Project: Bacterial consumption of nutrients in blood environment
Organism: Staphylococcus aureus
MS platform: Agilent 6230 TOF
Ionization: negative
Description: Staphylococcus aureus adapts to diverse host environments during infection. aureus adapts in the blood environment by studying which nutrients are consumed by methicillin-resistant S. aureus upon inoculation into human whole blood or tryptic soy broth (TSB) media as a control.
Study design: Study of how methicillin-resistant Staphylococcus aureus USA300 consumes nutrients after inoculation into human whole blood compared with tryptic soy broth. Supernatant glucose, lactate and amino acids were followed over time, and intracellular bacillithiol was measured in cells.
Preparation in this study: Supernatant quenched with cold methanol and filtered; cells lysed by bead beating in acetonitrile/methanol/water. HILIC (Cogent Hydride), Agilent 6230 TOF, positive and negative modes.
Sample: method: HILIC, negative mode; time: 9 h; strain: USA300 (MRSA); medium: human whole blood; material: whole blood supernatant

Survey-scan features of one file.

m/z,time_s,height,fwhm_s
234.917,1377,8.2e3,21
222.953,1377,6.1e3,23
456.873,1377,6.1e3,10
116.955,1378,8.0e3,50
443.901,1378,6.4e3,13
1021.632,1379,1.2e4,21
460.861,1379,6.9e3,7
231.954,1379,6.0e3,46
338.900,1380,6.6e3,37
252.930,1381,7.1e3,14
498.839,1381,6.0e3,28
462.848,1383,8.0e3,241
454.862,1383,7.8e3,41
582.845,1384,6.8e3,13
211.957,1385,1.0e4,13
346.908,1386,1.2e4,157
464.845,1386,6.6e3,18
111.865,1387,1.2e4,12
1022.571,1387,8.7e3,8
470.867,1387,6.7e3,12
530.829,1388,7.4e3,46
424.889,1388,6.2e3,9
590.805,1388,6.1e3,66
155.007,1389,2.7e4,5
212.959,1389,1.4e4,5
522.833,1389,8.5e3,86
211.953,1390,9.3e3,4
306.924,1390,8.2e3,16
482.854,1390,6.5e3,10
534.856,1390,6.3e3,8
217.019,1391,6.1e3,13
209.952,1392,1.9e4,18
258.925,1392,6.8e3,22
448.860,1392,6.2e3,145
175.968,1393,7.3e3,12
195.935,1393,7.1e3,21
544.834,1395,6.0e3,24
446.880,1396,6.6e3,17
231.958,1396,6.0e3,11
462.849,1398,7.2e3,43
